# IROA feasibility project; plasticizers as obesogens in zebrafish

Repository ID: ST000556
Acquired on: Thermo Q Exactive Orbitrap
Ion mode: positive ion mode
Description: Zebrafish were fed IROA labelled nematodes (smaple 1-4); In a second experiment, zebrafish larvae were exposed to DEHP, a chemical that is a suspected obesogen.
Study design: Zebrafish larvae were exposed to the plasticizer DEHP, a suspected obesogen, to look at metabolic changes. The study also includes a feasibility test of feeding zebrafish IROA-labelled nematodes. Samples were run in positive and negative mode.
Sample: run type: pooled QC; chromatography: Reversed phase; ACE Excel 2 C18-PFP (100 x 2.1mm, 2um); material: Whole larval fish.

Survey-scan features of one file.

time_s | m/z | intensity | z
890 | 297.081 | 2.5e5 | 1
890 | 149.045 | 1.8e5 | -
890 | 494.174 | 6.4e4 | -
890 | 224.062 | 6.4e4 | -
890 | 508.188 | 3.7e4 | 1
890 | 501.087 | 3.5e4 | 1
890 | 303.253 | 6.9e4 | 1
890 | 81.521 | 6.4e4 | -
890 | 84.058 | 4.7e4 | -
890 | 285.242 | 3.7e4 | -
890 | 341.265 | 1.4e5 | 1
890 | 319.283 | 1.4e5 | 1
890 | 336.309 | 2.6e5 | 1
891 | 84.058 | 4.5e4 | -
892 | 399.308 | 1.8e5 | 1
892 | 81.521 | 5.7e4 | -
892 | 210.221 | 5.0e4 | 1
892 | 377.324 | 1.9e5 | 1
892 | 299.256 | 5.5e4 | 1
892 | 850.252 | 5.1e4 | -
892 | 85.101 | 3.4e4 | -
893 | 851.252 | 4.3e4 | -
894 | 238.198 | 8.5e4 | -
894 | 84.058 | 4.6e4 | -
894 | 329.210 | 4.2e4 | -
895 | 90.507 | 3.4e4 | -
896 | 84.058 | 4.6e4 | -
896 | 81.521 | 6.5e4 | -
897 | 275.258 | 2.3e5 | 1
897 | 297.239 | 1.8e5 | 1
897 | 292.283 | 1.1e5 | 1
897 | 151.096 | 5.8e4 | -
898 | 355.280 | 2.2e5 | 1
898 | 333.299 | 2.3e5 | 1
898 | 141.091 | 3.5e4 | -
898 | 299.256 | 1.3e5 | 1
898 | 90.507 | 3.8e4 | -
899 | 84.058 | 4.4e4 | -
900 | 88.076 | 1.1e5 | -
900 | 261.184 | 7.5e4 | 1
901 | 84.058 | 4.3e4 | -
902 | 88.076 | 1.1e5 | -
902 | 81.520 | 5.2e4 | -
902 | 102.535 | 3.8e4 | -
902 | 287.221 | 3.6e4 | -
903 | 199.169 | 3.1e5 | 1
903 | 111.117 | 1.7e5 | 1
903 | 304.248 | 5.0e4 | 1
903 | 309.203 | 4.8e4 | 1
903 | 403.231 | 1.2e5 | 1
904 | 88.076 | 1.1e5 | -
904 | 425.216 | 4.4e4 | 1
904 | 83.041 | 3.2e4 | -
904 | 301.215 | 6.2e4 | -
904 | 84.057 | 4.1e4 | -
904 | 289.273 | 1.3e5 | -
905 | 311.255 | 1.3e5 | 1
905 | 306.299 | 9.3e4 | 1
905 | 299.257 | 9.8e4 | 1
905 | 81.521 | 4.6e4 | -
905 | 107.070 | 3.9e4 | -
906 | 84.057 | 4.1e4 | -
906 | 255.231 | 4.6e4 | -
907 | 71.085 | 3.3e4 | -
908 | 349.201 | 2.2e5 | 1
908 | 371.182 | 1.7e5 | 1
908 | 88.076 | 1.1e5 | -
908 | 219.065 | 3.6e4 | -
908 | 366.226 | 9.6e4 | 1
910 | 253.288 | 6.1e4 | 1
910 | 285.279 | 3.6e4 | -
910 | 84.058 | 4.6e4 | -
910 | 312.325 | 4.2e4 | -
911 | 300.290 | 1.7e5 | 1
912 | 85.076 | 8.7e4 | -
912 | 102.535 | 3.2e4 | -
912 | 758.566 | 4.0e4 | -
912 | 438.284 | 9.9e4 | 1
912 | 84.058 | 4.5e4 | -
912 | 125.096 | 2.9e5 | 1
912 | 443.238 | 1.5e5 | 1
912 | 279.158 | 1.4e5 | 1
912 | 143.106 | 6.2e4 | -
912 | 403.247 | 5.6e4 | 1
913 | 81.521 | 5.1e4 | -
913 | 434.465 | 3.8e4 | -
913 | 88.076 | 1.1e5 | -
913 | 834.596 | 3.7e4 | 1
914 | 433.990 | 3.7e4 | -
914 | 221.153 | 1.2e5 | 1
914 | 280.263 | 5.3e4 | 1
915 | 85.076 | 9.2e4 | -
915 | 438.379 | 4.1e4 | 1
915 | 71.085 | 3.3e4 | -
916 | 429.261 | 2.0e5 | 1
916 | 424.307 | 5.0e4 | 1
917 | 88.076 | 1.2e5 | -
918 | 84.058 | 4.4e4 | -
918 | 85.076 | 1.0e5 | -
919 | 283.262 | 4.3e4 | 1
921 | 394.353 | 5.5e4 | 1
921 | 356.353 | 5.1e4 | -
922 | 90.977 | 1.0e5 | -
922 | 85.076 | 1.0e5 | -
922 | 378.334 | 3.5e4 | 1
922 | 97.076 | 6.9e4 | -
922 | 81.521 | 3.8e4 | -
922 | 788.610 | 3.3e4 | -
923 | 88.076 | 1.2e5 | 1
923 | 227.200 | 3.7e4 | -
924 | 85.076 | 8.8e4 | -
924 | 327.325 | 3.8e4 | -
925 | 434.467 | 4.0e4 | -
925 | 85.076 | 1.0e5 | -
925 | 384.324 | 4.5e4 | -
925 | 99.055 | 1.2e5 | -
926 | 119.086 | 2.3e5 | 1
926 | 338.342 | 5.8e4 | -
926 | 356.353 | 3.7e4 | 1
926 | 378.334 | 3.3e4 | 1
926 | 352.319 | 3.3e4 | 1
926 | 221.153 | 2.0e5 | 1
926 | 217.159 | 4.2e4 | -
927 | 80.948 | 8.6e4 | -
927 | 333.299 | 3.6e4 | -
927 | 88.076 | 1.2e5 | 1
927 | 350.325 | 7.1e4 | 1
927 | 228.232 | 4.7e4 | 1
929 | 279.158 | 1.2e5 | 1
929 | 167.034 | 4.0e4 | -
930 | 251.047 | 7.1e4 | 1
930 | 429.261 | 6.2e4 | -
930 | 85.076 | 1.2e5 | -
930 | 407.278 | 7.3e4 | 1
932 | 459.244 | 4.5e4 | 1
932 | 81.520 | 3.5e4 | -
933 | 84.058 | 4.5e4 | -
934 | 434.467 | 4.2e4 | -
934 | 85.076 | 1.4e5 | -
935 | 135.080 | 8.1e4 | -
935 | 311.255 | 3.6e4 | -
935 | 289.273 | 3.9e4 | -
935 | 81.520 | 3.4e4 | -
935 | 119.086 | 3.3e4 | -
936 | 286.309 | 5.0e4 | 1
936 | 371.315 | 5.8e4 | -
936 | 82.945 | 3.3e4 | -
937 | 311.294 | 1.1e5 | 1
937 | 434.466 | 4.2e4 | -
937 | 85.076 | 8.4e4 | -
938 | 88.076 | 1.2e5 | -
938 | 924.270 | 5.1e4 | 1
938 | 434.477 | 3.4e4 | -
938 | 684.203 | 3.9e4 | -
938 | 325.308 | 3.6e4 | 1
939 | 81.520 | 3.6e4 | -
939 | 95.060 | 5.5e4 | -
940 | 433.988 | 4.2e4 | -
940 | 926.272 | 4.0e4 | -
940 | 85.076 | 2.0e5 | -
940 | 223.063 | 1.7e5 | -
940 | 537.148 | 8.6e4 | 1
941 | 559.132 | 2.6e5 | 1
941 | 519.137 | 1.5e5 | 1
941 | 190.071 | 6.1e4 | -
941 | 568.188 | 4.4e4 | 1
941 | 297.080 | 4.4e4 | 1
941 | 149.044 | 4.4e4 | -
941 | 355.067 | 3.4e4 | 1
941 | 167.055 | 4.5e4 | -
943 | 71.085 | 5.4e4 | -
944 | 90.526 | 1.1e5 | -
944 | 84.058 | 5.8e4 | -
944 | 113.071 | 3.8e4 | -
944 | 115.086 | 3.5e4 | -
945 | 71.085 | 1.1e5 | -
945 | 235.205 | 6.1e4 | -
945 | 83.080 | 4.7e4 | -
945 | 389.266 | 4.5e4 | -
945 | 85.076 | 2.0e5 | -
945 | 85.101 | 4.6e4 | -
945 | 84.057 | 5.8e4 | -
945 | 411.211 | 4.9e4 | -
945 | 83.040 | 4.5e4 | -
945 | 256.299 | 1.9e5 | -
945 | 71.085 | 1.7e5 | -
945 | 433.996 | 4.4e4 | -
945 | 242.673 | 3.9e4 | -
946 | 90.526 | 1.3e5 | -
946 | 219.175 | 8.2e4 | -
946 | 245.295 | 1.0e5 | -
946 | 72.081 | 3.5e4 | -
946 | 71.083 | 4.2e4 | -
946 | 102.535 | 3.9e4 | -
946 | 393.329 | 3.7e4 | -
947 | 81.045 | 1.7e5 | -
947 | 437.231 | 1.7e5 | -
947 | 99.055 | 1.2e5 | -
947 | 85.076 | 1.0e5 | -
947 | 434.469 | 4.4e4 | -
